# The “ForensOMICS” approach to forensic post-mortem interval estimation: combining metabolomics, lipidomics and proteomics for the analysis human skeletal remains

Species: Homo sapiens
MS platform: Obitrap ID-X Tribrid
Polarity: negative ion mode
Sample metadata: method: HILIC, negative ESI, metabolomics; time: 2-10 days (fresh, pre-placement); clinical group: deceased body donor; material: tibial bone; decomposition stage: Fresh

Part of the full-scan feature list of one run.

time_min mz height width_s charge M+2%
9.37 975.628 9.2e4 4 1 -
9.37 835.645 8.7e4 5 1 46
9.37 971.618 4.8e4 5 - -
9.37 1019.767 3.7e4 9 1 -
9.37 1039.605 3.6e4 4 - -
9.37 926.653 3.6e4 4 - -
9.37 698.506 2.9e4 8 - -
9.38 1117.619 5.7e4 5 1 -
9.38 618.577 4.2e4 6 - -
9.38 716.617 3.9e4 6 - -
9.38 700.505 3.8e4 4 - -
9.38 794.548 3.2e4 3 - -
9.39 1001.760 1.1e5 28 1 -
9.39 1049.633 8.2e4 6 - -
9.39 785.647 6.0e4 6 - -
9.39 676.391 3.5e4 31 - -
9.39 862.661 3.3e4 8 1 -
9.40 1018.756 4.5e4 10 - -
9.41 757.620 5.9e4 5 - -
9.41 856.682 4.0e4 3 - -
9.41 982.745 3.4e4 6 - -
9.42 881.666 7.4e4 5 1 -
9.42 1023.747 4.1e4 28 - -
9.42 484.328 3.4e4 29 - -
9.43 999.745 1.4e5 30 - -
9.43 439.282 6.3e4 28 - -
9.43 876.686 4.3e4 7 - -
9.43 444.890 3.3e4 19 - -
9.44 436.875 1.2e5 29 - -
9.44 1025.761 5.3e4 29 - -
9.44 907.683 4.5e4 9 - -
9.44 698.794 3.3e4 13 - -
9.44 714.841 3.2e4 15 - -
9.44 1028.779 3.0e4 16 - -
9.45 656.883 4.6e4 31 - -
9.45 568.835 3.2e4 20 - -
9.46 510.879 7.9e4 30 - -
9.46 830.669 6.4e4 5 - -
9.46 634.820 4.6e4 11 - -
9.46 492.897 4.4e4 8 - -
9.46 500.849 4.1e4 13 - -
9.46 512.876 3.8e4 13 - -
9.46 1004.779 3.7e4 29 - -
9.46 1044.758 3.6e4 8 - -
9.46 848.809 3.5e4 19 - -
9.46 696.612 3.4e4 5 - -
9.46 820.640 3.0e4 4 - -
9.46 994.754 2.8e4 5 - -
9.47 504.863 9.2e4 31 - -
9.47 718.853 6.7e4 30 - -
9.47 712.836 6.4e4 32 - -
9.47 708.824 5.5e4 14 - -
9.47 412.121 5.0e4 19 - -
9.47 780.823 4.7e4 11 - -
9.47 530.886 4.2e4 3 - -
9.47 646.853 4.2e4 14 - -
9.47 524.037 4.1e4 4 - -
9.47 1009.771 4.0e4 20 - -
9.47 441.278 3.4e4 17 - -
9.48 650.866 1.2e5 30 - -
9.48 588.895 9.7e4 31 - -
9.48 483.326 9.6e4 28 - -
9.48 572.850 7.7e4 32 - -
9.48 640.837 6.4e4 28 - -
9.48 702.807 3.7e4 14 - -
9.48 570.843 3.5e4 19 - -
9.49 576.861 1.3e5 30 - -
9.49 368.888 1.0e5 32 - -
9.49 644.849 9.1e4 31 - -
9.49 667.604 8.2e4 5 - -
9.49 1026.764 4.2e4 19 - -
9.49 724.870 3.2e4 25 - -
9.49 574.847 3.1e4 15 - -
9.49 395.907 3.1e4 29 - -
9.49 562.821 2.9e4 16 - -
9.50 1000.749 1.0e5 29 - -
9.51 759.522 9.0e4 78 - -
9.51 904.692 8.1e4 10 - -
9.51 656.573 5.5e4 9 - -
9.51 786.840 4.4e4 14 - -
9.51 506.860 3.8e4 14 - -
9.52 374.905 9.2e4 32 - -
9.52 740.638 8.7e4 6 1 -
9.52 1033.788 8.2e4 13 1 -
9.52 893.662 7.4e4 8 1 54
9.52 694.589 4.5e4 10 - -
9.52 920.596 4.0e4 17 1 -
9.52 747.427 2.9e4 29 - -
9.52 463.894 2.9e4 28 - -
9.53 727.618 1.5e5 5 1 -
9.53 973.729 1.4e5 29 1 -
9.53 630.557 1.4e5 5 1 27
9.53 874.696 1.2e5 5 1 -
9.53 1007.770 1.1e5 15 1 -
9.53 778.614 9.6e4 4 1 -
9.53 442.892 9.5e4 31 - -
9.53 1154.711 8.0e4 5 1 24
9.53 822.611 7.6e4 29 - -
9.53 824.608 6.0e4 6 - -
9.53 972.725 5.7e4 6 - -
9.53 1076.696 5.3e4 5 1 -
9.53 966.766 4.5e4 14 - -
9.53 1148.696 4.0e4 5 1 -
9.53 379.920 3.9e4 14 - -
9.53 878.553 3.8e4 9 - -
9.53 908.687 3.6e4 9 - -
9.53 1043.771 3.2e4 17 - -
9.53 438.872 3.1e4 31 - -
9.54 947.709 8.6e4 16 - -
9.54 657.576 7.1e4 7 1 -
9.54 498.846 4.2e4 19 - -
9.54 411.268 3.4e4 33 - -
9.54 633.341 3.3e4 10 - -
9.54 772.374 2.9e4 18 - -
9.55 903.689 1.4e5 11 - -
9.55 394.261 1.2e5 34 - -
9.55 832.641 1.0e5 5 - -
9.55 910.657 7.0e4 5 - -
9.55 638.830 3.7e4 30 - -
9.55 1011.709 3.4e4 3 - -
9.55 706.817 3.2e4 26 - -
9.56 693.620 1.2e5 8 - -
9.57 674.583 8.3e4 5 1 40
9.57 698.584 4.4e4 5 - -
9.57 566.832 4.3e4 15 - -
9.58 708.612 1.1e5 10 - -
9.58 792.578 9.1e4 4 1 -
9.58 627.558 8.9e4 5 1 29
9.58 709.612 8.8e4 7 - -
9.58 648.368 6.9e4 34 1 -
9.58 662.607 6.1e4 5 1 -
9.58 654.577 4.5e4 2 - -
9.58 699.587 4.2e4 7 - -
9.58 830.535 3.5e4 27 - -
9.58 841.472 3.3e4 29 - -
9.58 375.255 2.9e4 19 - -
9.59 508.347 1.2e5 32 - -
9.59 746.589 1.2e5 5 1 19
9.59 847.686 1.0e5 5 1 -
9.59 965.762 6.9e4 14 - -
9.59 578.866 6.6e4 16 - -
9.59 717.613 3.8e4 12 1 -
9.59 466.301 3.4e4 15 - -
9.60 798.592 5.8e4 31 - -
9.60 1003.774 5.4e4 26 - -
9.60 530.865 2.9e4 14 - -
9.61 953.696 7.9e4 10 1 -
9.61 948.713 5.3e4 15 - -
9.61 636.591 5.0e4 6 - -
9.62 672.571 6.9e4 5 1 -
9.62 945.692 6.3e4 6 - -
9.62 946.695 6.1e4 8 - -
9.62 995.771 5.8e4 16 1 -
9.63 841.564 5.7e4 63 - -
9.63 760.524 5.4e4 65 - -
9.63 767.569 5.0e4 6 - -
9.64 704.617 1.5e5 7 1 10
9.64 720.572 1.2e5 4 1 -
9.64 972.659 6.6e4 33 - -
9.64 799.593 3.1e4 15 - -
9.64 751.500 3.0e4 47 - -
9.65 714.623 5.6e4 5 - -
9.65 715.626 4.4e4 3 - -
9.65 869.668 4.1e4 5 1 -
9.65 1127.626 3.1e4 5 - -
9.65 759.613 2.9e4 15 - -
9.65 973.664 9.6e4 7 1 27
9.66 876.677 1.4e5 6 - -
9.66 1017.793 9.6e4 16 1 -
9.66 840.563 9.5e4 97 - -
9.66 1193.606 8.9e4 8 1 -
9.66 1053.620 8.7e4 7 1 40
9.66 944.661 8.2e4 6 - -
9.66 713.413 6.9e4 53 - -
9.66 1047.602 6.5e4 6 - -
9.66 953.760 4.6e4 7 1 -
9.66 943.650 4.5e4 8 - -
9.66 979.617 4.4e4 6 - -
9.66 1011.633 3.9e4 4 - -
9.66 1041.652 3.7e4 8 1 -
9.66 1189.594 3.6e4 7 - -
9.66 1187.588 3.4e4 5 - -
9.66 853.663 3.3e4 6 - -
9.66 1122.612 3.2e4 7 1 -
9.66 835.653 3.2e4 12 - -
9.66 583.213 3.1e4 12 - -
9.67 1183.577 4.4e4 6 - -
9.67 1199.624 4.0e4 8 - -
9.67 1007.619 3.6e4 6 1 73
9.67 1191.959 3.5e4 5 - -
9.67 898.698 3.2e4 6 - -
9.67 945.647 2.9e4 15 - -
9.68 1125.619 1.5e5 6 1 -
9.68 911.654 6.9e4 6 1 26
9.68 852.605 6.7e4 5 - -
9.68 866.859 6.3e4 4 - -
9.68 907.617 3.2e4 8 - -
9.69 872.679 1.4e5 5 1 19
9.69 998.676 4.8e4 8 - -
9.69 1121.607 4.0e4 8 - -
